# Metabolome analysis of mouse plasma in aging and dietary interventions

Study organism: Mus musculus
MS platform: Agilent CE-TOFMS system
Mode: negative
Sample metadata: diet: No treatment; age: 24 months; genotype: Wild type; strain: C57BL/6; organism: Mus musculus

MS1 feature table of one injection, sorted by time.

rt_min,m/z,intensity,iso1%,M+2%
11.29,62.204,1.4e3,-,-
11.30,60.211,6.2e3,-,-
11.30,121.920,1.3e3,-,-
11.30,121.855,1.3e3,-,-
11.30,64.995,1.3e3,-,-
11.32,60.817,2.8e3,-,-
11.32,144.995,2.5e3,-,-
11.32,121.451,1.8e3,-,-
11.33,120.990,2.4e3,-,-
11.34,123.989,1.7e3,-,-
11.35,60.184,6.7e3,-,-
11.35,61.335,2.0e3,-,-
11.35,152.059,1.6e3,-,-
11.36,120.861,2.6e3,-,-
11.37,60.202,6.2e3,-,-
11.39,60.166,6.9e3,-,-
11.40,106.025,2.0e3,-,-
11.42,194.984,3.1e3,-,-
11.42,61.285,2.2e3,-,-
11.43,92.190,4.8e3,-,-
11.44,60.640,3.3e3,-,-
11.44,682.021,1.6e3,-,-
11.45,118.400,1.8e3,-,-
11.46,120.503,4.0e3,-,-
11.46,61.755,1.4e3,-,-
11.46,62.066,1.3e3,-,-
11.47,120.236,5.5e3,-,-
11.47,58.727,4.4e3,-,-
11.47,58.695,4.1e3,-,-
11.47,58.865,4.1e3,-,-
11.47,121.527,1.9e3,-,-
11.47,118.590,1.8e3,-,-
11.47,92.610,1.6e3,-,-
11.48,120.172,7.1e3,-,-
11.48,60.211,6.3e3,-,-
11.49,61.691,1.5e3,-,-
11.50,92.408,2.6e3,-,-
11.50,123.993,1.8e3,-,-
11.52,58.937,4.7e3,-,-
11.52,134.043,2.6e3,-,-
11.52,92.436,2.4e3,-,-
11.52,118.229,2.1e3,-,-
11.53,118.672,1.7e3,-,-
11.54,60.166,6.7e3,-,-
11.54,118.805,1.5e3,-,-
11.57,60.184,6.7e3,-,-
11.57,60.314,5.4e3,-,-
11.57,92.403,2.6e3,-,-
11.57,61.563,1.8e3,-,-
11.57,118.755,1.7e3,-,-
11.58,60.473,4.2e3,-,-
11.58,72.993,1.4e3,-,-
11.59,60.731,3.1e3,-,-
11.59,60.808,2.8e3,-,-
11.59,61.162,2.6e3,-,-
11.60,60.491,3.8e3,-,-
11.60,134.047,2.4e3,-,-
11.60,121.342,2.0e3,-,-
11.60,152.063,1.6e3,-,-
11.62,61.390,2.1e3,-,-
11.63,124.035,2.2e3,-,-
11.65,77.022,1.6e3,-,-
11.65,73.030,1.3e3,-,-
11.66,120.203,6.6e3,-,-
11.66,58.941,4.5e3,-,-
11.66,122.046,2.6e3,-,-
11.66,118.109,1.8e3,-,-
11.67,60.763,2.9e3,-,-
11.67,121.727,1.4e3,-,-
11.67,93.108,1.3e3,-,-
11.68,60.862,2.8e3,-,-
11.70,194.988,3.1e3,-,-
11.70,60.908,2.8e3,-,-
11.72,60.220,6.0e3,-,-
11.73,60.690,3.2e3,-,-
11.73,120.842,2.6e3,-,-
11.75,92.172,5.4e3,-,-
11.75,61.244,2.7e3,-,-
11.75,61.262,2.5e3,-,-
11.75,118.147,1.8e3,-,-
11.76,121.662,1.5e3,-,-
11.76,61.952,1.4e3,-,-
11.77,58.971,4.5e3,-,-
11.77,121.688,1.4e3,-,-
11.78,120.280,4.9e3,-,-
11.78,120.612,3.5e3,-,-
11.78,61.162,3.3e3,-,-
11.79,60.785,2.9e3,-,-
11.79,123.993,1.7e3,-,-
11.79,683.010,1.4e3,-,-
11.80,60.627,3.5e3,-,-
11.80,62.031,2.4e3,-,-
11.80,118.090,1.9e3,-,-
11.80,73.028,1.3e3,-,-
11.82,61.299,2.6e3,-,-
11.83,682.021,4.0e3,-,-
11.83,118.970,1.6e3,-,-
11.84,63.000,2.7e3,-,-
11.85,121.245,2.0e3,-,-
11.86,106.025,2.0e3,-,-
